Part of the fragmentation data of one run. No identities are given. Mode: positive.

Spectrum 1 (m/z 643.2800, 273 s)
611.2474 999
615.2596 798
625.1901 519
612.2241 497
614.2931 324
626.3162 239
616.3837 216
557.3497 157
583.3265 123
585.3282 99
597.3087 96
539.2546 73
584.3577 72
593.3897 71
570.2946 67
598.2496 64
600.2791 61
582.4006 54
565.3503 52
599.3248 50
566.1862 42
594.3237 41
538.2953 40
571.2701 39
613.1834 39
610.2581 39
553.3105 39
578.3362 36
511.3745 32
567.1389 28
540.9732 28
556.3238 27
522.2784 26
537.1576 25
628.7191 23
555.3379 21

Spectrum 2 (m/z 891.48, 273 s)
613.2630 999
612.3277 400
611.2996 333
581.2322 283
553.2768 267
614.3405 149
582.2338 61
554.2849 56
831.4196 45
832.5250 14
537.3237 12

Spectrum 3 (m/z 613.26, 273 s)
581.2584 999
553.3143 966
552.3445 354
580.5090 240
479.2236 221
582.2546 87
554.2570 74
480.2530 46
539.2960 28
551.3693 25
536.4238 21
537.4418 20
585.2275 15
508.2807 14
481.2874 12

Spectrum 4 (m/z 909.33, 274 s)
611.2813 999
629.2553 917
612.3016 571
890.3509 528
889.3528 498
628.4086 432
630.2651 369
613.2842 269
597.2968 143
891.3123 115
631.3516 94
627.3829 60
847.4296 47
596.3066 45
598.2690 44
569.3533 41
875.3868 25
579.2775 22
879.5461 20
580.2063 19
570.3801 18
551.3831 18
578.3930 17
553.2643 16
599.2613 16
876.3597 15
848.5532 15
568.3437 14
880.5146 13
583.3434 13
595.2850 12
849.5756 11

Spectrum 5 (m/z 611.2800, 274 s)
551.2453 999
552.2264 537
579.1771 107
580.2620 43
535.2303 39
523.2919 24
536.3239 23
479.2488 20
524.2813 14
533.2924 11

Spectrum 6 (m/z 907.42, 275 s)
627.2015 999
628.2263 629
611.2574 489
629.2313 368
595.2897 180
889.3354 173
596.3262 112
597.3356 74
568.3050 58
567.2120 55
878.4957 35
877.4360 31
845.3995 29
630.2780 27
569.2620 26
874.4322 25
846.4777 25
875.3051 22
873.4150 20
888.6290 19
578.2942 16
612.3024 16
551.2836 16
847.4903 15
879.5225 13
613.2949 12
599.2751 12
609.3182 10

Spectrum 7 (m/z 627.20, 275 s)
595.2360 999
599.2767 895
567.2260 571
600.3502 488
596.3459 363
568.2307 330
539.2472 155
578.3252 118
540.3356 84
566.3628 82
523.3052 67
609.2398 49
583.3572 38
610.2280 32
524.2540 32
565.6265 20
521.2618 18
584.4023 18
494.2906 17
495.2762 17
569.3621 16
577.3186 16
493.3261 15
522.4891 15
555.3863 12

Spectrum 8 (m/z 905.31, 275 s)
627.2803 999
625.2734 373
626.4258 267
595.2508 205
567.2318 107
628.2580 58
877.4532 45
845.5111 36
629.2668 27
873.4545 24
599.3307 18
846.6559 13
611.2496 12
596.1616 10

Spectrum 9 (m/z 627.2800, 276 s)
595.1961 999
599.2301 917
567.2853 636
566.2534 342
539.2490 145
596.2102 69
523.2667 52
609.1243 49
568.2542 31
565.2723 26
600.3497 21
583.4139 20
540.2450 19
493.2067 16
550.3940 15
494.1817 15
549.7698 13
578.2166 12
577.2751 10

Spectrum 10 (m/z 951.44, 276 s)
673.2923 999
641.2398 759
655.2784 130
672.5521 127
919.2875 79
613.3657 48
645.2601 47
586.2812 44
623.2427 36
671.3094 30
923.4910 28
627.3824 27
617.3201 26
932.7133 25
931.5551 24
653.2941 23
833.5239 23
674.3279 22
933.5043 19
642.3957 19
654.5505 16
891.4869 15
558.2677 14
917.3932 12
643.5058 11
639.5809 11
921.5435 11
675.3438 10

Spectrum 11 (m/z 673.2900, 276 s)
641.2778 999
645.3022 465
613.2089 434
586.2599 409
655.3532 338
623.1893 328
617.3180 277
627.3237 210
585.2884 152
614.1893 131
555.2011 131
558.2842 123
527.3245 101
609.1799 66
530.3527 62
599.2371 54
595.3435 44
642.3952 42
581.3287 35
553.3519 33
640.1528 30
537.3145 29
601.3658 28
654.4113 26
612.1660 25
567.1976 25
569.2583 23
597.2957 22
536.3500 21
611.3519 17
596.3210 14
535.1548 13
508.2682 12
625.3705 12
541.3058 11
643.5162 11

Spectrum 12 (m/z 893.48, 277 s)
613.3001 999
614.2917 492
581.2814 196
615.2491 168
612.2413 165
553.2689 144
582.3145 125
554.3031 119
555.3132 52
583.2934 49
831.4236 27
580.6678 19
832.4511 18
833.4001 12
859.3470 11

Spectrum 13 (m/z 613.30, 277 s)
581.2978 999
553.3281 908
554.2742 379
582.2628 374
479.2605 151
480.2111 104
580.4216 100
552.5028 79
481.2163 51
539.3356 32
540.2385 20
537.2432 16
585.3837 11

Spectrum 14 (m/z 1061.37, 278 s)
889.3156 999
890.3694 658
891.3654 216
611.2428 122
781.3246 81
1027.5127 68
612.3035 67
782.2314 58
888.6918 52
1041.5156 50
783.3160 46
1029.6255 44
999.5066 30
1028.5104 24
1042.5695 24
297.2588 22
613.3073 21
995.4277 20
751.4292 20
907.5029 19
610.1978 19
628.3815 16
1000.5638 16
866.3817 16
764.2478 14
1001.6101 14
1025.2178 13
997.5610 13
627.3904 12
780.3136 12
1010.5682 12
763.3295 12
1003.6522 11
967.5402 11
719.2687 11
1043.5223 11

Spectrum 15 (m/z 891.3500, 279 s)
613.2455 999
612.4050 594
611.2992 504
581.2574 343
553.2822 316
831.3591 54
614.2261 18
537.2748 16
859.5495 13

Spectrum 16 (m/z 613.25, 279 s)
553.2765 999
581.2798 905
552.2653 313
580.4329 196
479.2147 194
480.1981 37
539.2639 29
551.3687 22
536.3265 21
585.3869 16
537.3459 12

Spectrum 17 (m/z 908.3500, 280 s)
628.2421 999
611.3166 828
629.2595 740
889.3097 565
627.2173 340
612.3734 332
630.2180 188
890.3443 164
596.2925 150
597.2583 119
568.3201 63
595.2207 61
878.4987 47
598.3159 43
874.3304 38
569.3373 34
875.3717 34
847.4700 32
846.6188 30
848.5379 23
879.5746 22
578.2042 21
551.2315 20
613.2836 19
567.3377 18
579.3099 17
570.2705 15
583.2881 11
552.3694 10
600.2721 10

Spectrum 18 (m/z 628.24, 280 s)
596.2624 999
600.3167 911
568.2497 705
595.2580 539
597.3387 448
601.4020 438
599.2251 350
569.3184 330
611.2488 310
567.1956 308
578.1980 265
540.2408 161
579.3056 146
541.2907 104
610.2679 67
539.3029 63
524.3732 60
523.2123 47
525.3903 31
583.4006 28
609.3622 27
556.2287 25
551.3867 23
554.9846 22
584.3416 21
495.2972 16
585.3678 14
552.3970 11
613.0446 11
521.8411 10
586.3375 10
570.5349 10

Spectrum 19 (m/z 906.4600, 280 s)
627.2460 999
628.2349 477
595.2440 194
626.2621 139
629.2431 109
611.2664 89
596.2269 80
567.2094 78
625.2775 65
568.2165 51
877.4169 36
873.2569 36
845.3726 32
878.4786 28
874.3658 24
846.4908 22
597.2516 19
888.6443 13
599.3354 13
847.5440 11
578.2680 10

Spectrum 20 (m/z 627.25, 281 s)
595.2054 999
599.2564 995
567.2133 706
600.3563 382
596.2313 340
566.2473 315
568.3140 237
539.2900 142
540.3331 72
523.3626 56
578.3810 44
583.4748 37
609.3770 32
565.5317 30
524.2714 26
584.4695 20
551.3298 19
493.2150 17
522.3093 14
555.2959 13
550.1915 12
577.3175 11

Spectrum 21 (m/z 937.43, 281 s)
657.3152 999
659.2465 950
658.3737 813
627.2619 554
905.3826 203
625.2656 195
572.3470 183
656.4350 178
641.2774 144
850.4077 123
615.2316 116
819.4503 100
626.2993 78
599.3702 73
660.2803 60
631.1758 55
903.3680 48
541.3587 43
904.3144 41
893.4966 41
628.3253 39
639.2792 36
919.4797 35
593.3677 32
877.5104 31
906.5486 30
655.1699 30
707.4229 27
595.2078 25
918.5693 25
917.4633 24
640.2718 24
571.1841 23
907.4114 21
908.3562 20
490.3016 19

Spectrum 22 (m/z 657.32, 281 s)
597.2427 999
625.2336 864
598.2512 372
490.2379 351
626.2304 350
629.2292 254
596.2784 223
571.3211 205
599.3914 173
565.1430 147
593.2812 138
566.2921 125
630.3481 104
594.2170 103
628.2687 75
538.4134 66
537.3150 65
491.3254 62
640.3635 56
553.2697 53
595.2973 51
569.2712 46
539.3725 41
627.1872 38
579.3255 36
575.3181 31
592.6569 30
614.0768 29
581.3613 28
613.2651 26
554.2141 25
584.1861 24
523.2658 24
639.2448 23
430.4059 23
638.2701 22

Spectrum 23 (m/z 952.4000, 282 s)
673.1730 999
641.2538 623
674.2455 410
642.2842 253
655.2427 122
919.4093 90
933.3264 54
656.3604 52
920.3381 48
645.2303 38
923.4710 37
586.3095 36
613.2255 35
833.4376 31
623.2410 29
627.2903 27
614.2311 23
918.8007 22
646.2587 18
617.2763 18
643.2433 17
587.4026 16
932.7079 15
555.2662 14
644.2416 12
924.4632 12
675.3473 11
624.3527 11
891.5467 10

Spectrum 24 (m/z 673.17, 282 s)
641.2349 999
613.2137 408
645.2428 404
586.2936 367
655.2650 317
614.2614 316
623.2025 274
617.2479 254
642.2814 254
627.2092 155
587.2889 141
646.2759 141
558.2969 140
555.2371 130
585.2695 122
527.3188 105
624.2883 82
656.2968 81
618.2951 77
628.3068 66
615.2007 64
530.2948 49
609.1794 49
595.2889 48
537.3438 46
599.3344 44
556.4096 41
559.2667 37
553.3862 35
581.2155 33
596.3924 30
601.3217 25
610.3140 25
554.3375 23
597.3511 23
528.3110 23

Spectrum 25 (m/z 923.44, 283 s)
643.2573 999
644.2037 740
645.2159 603
601.2139 322
879.4167 294
600.2598 279
627.2471 245
642.5443 224
625.2274 181
611.2884 134
904.5813 130
878.4279 125
626.2795 116
905.5623 96
903.5869 78
612.2790 78
558.2448 72
613.2141 67
514.3681 63
889.3900 61
593.2795 59
836.4597 52
541.2622 48
641.6868 42
890.5236 38
819.5687 38
646.3141 37
893.6836 36
585.2680 31
617.3236 30
861.6637 27
573.3575 26
891.4628 24
594.2667 23
583.3222 21
862.5303 20

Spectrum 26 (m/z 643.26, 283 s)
615.3115 999
611.2253 860
625.2015 702
612.2398 452
614.3796 429
626.3270 367
616.2750 323
597.2857 219
583.2938 215
593.2786 194
539.2396 123
565.3170 118
584.3595 115
598.3005 106
557.2330 106
570.3102 96
537.3218 84
566.2956 79
538.2114 69
600.4346 69
594.3290 66
571.3664 61
569.2327 52
553.3138 51
556.3214 47
555.3189 46
599.2712 43
582.1773 40
585.2642 38
540.1909 32
495.2279 32
510.1511 25
476.1473 23
568.4600 22
580.4424 21
627.6570 20

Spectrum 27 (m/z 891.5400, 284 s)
613.2672 999
612.3256 408
553.2423 306
581.2103 297
611.3151 250
614.2818 193
554.3311 98
582.2529 87
831.4068 30
832.5424 19
537.2021 12
859.4560 11

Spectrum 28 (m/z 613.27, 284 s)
553.2817 999
581.2617 996
552.2441 314
580.4544 227
479.2007 220
554.3484 147
582.2762 128
480.2206 48
539.1265 32
585.3434 24
540.2574 16
537.3234 14
536.4263 13
535.7415 11
551.3409 11
511.2921 10

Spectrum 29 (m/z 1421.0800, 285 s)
1290.0170 999
1090.1729 594
1190.0327 349
1384.9181 341
978.0400 336
1421.0590 332
1091.2532 321
1077.9451 316
1291.0095 228
1124.1284 209
914.6349 208
1264.3257 195
878.2998 174
1191.0471 173
929.5330 168
891.2112 160
1225.8806 159
488.0149 159
906.4647 157
885.3025 157
973.1555 152
865.2622 152
954.3594 148
1192.3916 144
930.4513 139
1403.9791 135
1363.0190 134
913.7092 122
1386.7036 121
652.1248 114
1249.2914 112
915.6692 112
1149.4292 110
905.7688 107
1251.7041 105
1373.8303 105

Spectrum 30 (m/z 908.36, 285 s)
628.2374 999
629.2510 970
611.2761 940
889.2851 638
627.4439 532
612.2999 414
630.2726 254
596.3051 184
890.3129 167
597.2755 146
595.3676 70
598.2068 67
569.3406 64
875.3986 56
568.2681 56
626.6727 53
847.5056 52
874.4595 47
846.4049 41
879.6172 32
878.8013 31
551.3240 28
578.2797 25
570.3552 23
567.2573 22
552.3200 22
878.0212 21
631.2067 19
848.6728 17
613.3349 16
579.2567 16
876.4247 15
873.8248 15
583.2640 14

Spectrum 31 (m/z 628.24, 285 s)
596.2453 999
600.2604 819
568.2435 656
601.3982 476
595.1793 440
597.3318 422
599.2488 337
569.3295 313
578.2267 280
611.3080 267
567.2780 260
540.2272 101
579.3376 92
541.3078 86
524.2960 58
539.1707 58
610.3494 57
584.3238 39
523.3175 28
583.3414 26
566.4129 19
495.3306 19
585.4388 18
525.3148 17
609.3254 14
551.3761 12
522.2791 12
571.3878 11
555.2267 11

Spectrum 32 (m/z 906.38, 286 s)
627.2828 999
628.2189 441
626.4523 272
595.2215 202
596.2302 89
567.2453 82
625.2701 78
629.3027 64
845.4973 48
568.3058 41
877.4630 38
611.3935 32
873.3637 31
878.6398 29
874.3979 24
846.4796 22
599.3497 17
578.2794 16
847.5818 14
609.3315 12
887.2480 12
888.4202 11
610.5962 10

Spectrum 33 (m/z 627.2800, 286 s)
595.1743 999
599.2581 968
567.3028 702
566.3085 469
600.3453 410
596.2349 325
568.2990 255
539.3000 164
540.2643 81
523.3093 61
609.2656 36
524.3026 31
583.3718 27
565.2239 25
578.2305 24
550.2327 22
522.3943 19
551.2662 19
494.2626 18
584.3360 16
493.1814 15
610.3948 15
495.3373 12

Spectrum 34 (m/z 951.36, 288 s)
673.1591 999
641.2567 618
655.3459 111
919.3642 61
645.3489 51
613.3845 44
586.3661 35
671.4295 35
623.1763 29
923.5820 29
674.2347 27
833.4390 25
642.2929 24
627.2966 22
617.3190 21
932.5049 19
917.4099 17
933.4612 15
555.3855 15
891.4735 14
643.2886 13
921.4578 13
675.2636 12
585.2487 12
918.4018 12
931.5164 11
653.4920 10

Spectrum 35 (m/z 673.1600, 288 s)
641.2620 999
613.2209 447
645.3708 435
586.3807 374
623.2388 269
655.4100 223
627.1922 212
617.3247 207
614.2805 204
555.2589 170
585.2612 161
558.3067 128
527.3928 100
599.1392 59
595.1943 58
644.6744 57
601.4051 48
530.2961 46
642.3409 46
609.1367 40
654.7613 39
581.2719 36
537.3246 30
553.1733 26
597.1735 25
596.3474 19
587.4119 19
508.2900 17
643.4972 15
565.3578 15
569.3149 13
628.4446 13
618.4752 11

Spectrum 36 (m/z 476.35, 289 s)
443.4507 999
461.4631 916
458.4979 834
239.0958 753
370.3554 622
323.3456 616
270.0971 527
187.1605 521
271.1642 509
197.1774 461
173.1543 453
283.1295 384
457.7760 382
171.1079 350
213.1460 328
159.0389 319
227.2844 315
310.3279 313
253.1758 308
272.1630 294
144.9453 288
183.1789 283
251.2816 281
355.3123 281
185.1391 280
201.1791 277
255.1835 271
211.1767 264
282.2542 262
217.2040 248
199.1458 239
284.1881 227
249.2008 220
174.9203 219
383.1508 217
321.3466 216

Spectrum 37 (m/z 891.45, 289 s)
613.3098 999
612.5034 570
611.3477 358
553.3109 323
581.3041 312
614.2512 106
582.3984 55
554.2919 54
831.3589 41
580.5651 33
832.4974 19
537.3434 15

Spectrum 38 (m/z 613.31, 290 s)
581.2382 999
553.2538 938
552.3145 290
479.2543 212
580.2623 129
554.3550 99
582.3215 80
480.3576 37
551.4048 24
539.2474 23
536.3264 15
508.2281 15
585.2846 10

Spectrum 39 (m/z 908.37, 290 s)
628.2822 999
611.2946 753
629.2482 683
889.2712 446
627.2528 374
612.2589 359
630.1895 195
596.2526 162
890.3306 136
597.2839 132
568.3040 69
595.2086 59
878.5486 40
874.3967 40
598.3141 39
846.5338 38
569.2847 35
847.5282 31
875.3870 25
567.3485 25
578.2468 24
879.5203 23
551.3127 21
631.3946 19
579.2073 15
552.2795 15
613.3467 12
880.6025 12
848.5618 11
580.3848 11
570.3314 11
600.3702 10

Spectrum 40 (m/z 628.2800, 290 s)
600.2910 999
596.2915 934
568.3150 787
595.3691 569
601.2922 486
597.2597 419
599.2944 398
567.2604 312
569.3179 303
578.2048 302
611.3685 250
540.2493 123
579.1014 100
541.3348 86
610.4385 72
539.3862 72
524.2958 64
523.4015 34
525.3799 31
584.3935 27
585.4610 26
552.2197 25
583.3232 22
495.2502 21
555.3028 19
609.2736 18
556.2847 16
566.2121 15
551.3970 15
570.3013 15
496.2974 14
494.5354 13

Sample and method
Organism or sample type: Prochlorococcus marinus
Acquired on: LTQ XL
Study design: Total lipid extract of a Prochlorococcus marinus MIT 9215 culture profiled for intact polar lipids in positive ion mode. Single run, no comparison groups.
Preparation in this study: Total lipid extract of culture; LTQ XL mass spectrometry, positive ion mode.
Extract: total lipid extract
Material: culture cells
Method: LTQ XL, positive mode
Strain: MIT 9215
Dataset: Prochlorococcus marinus str. MIT 9215 TLE positive mode
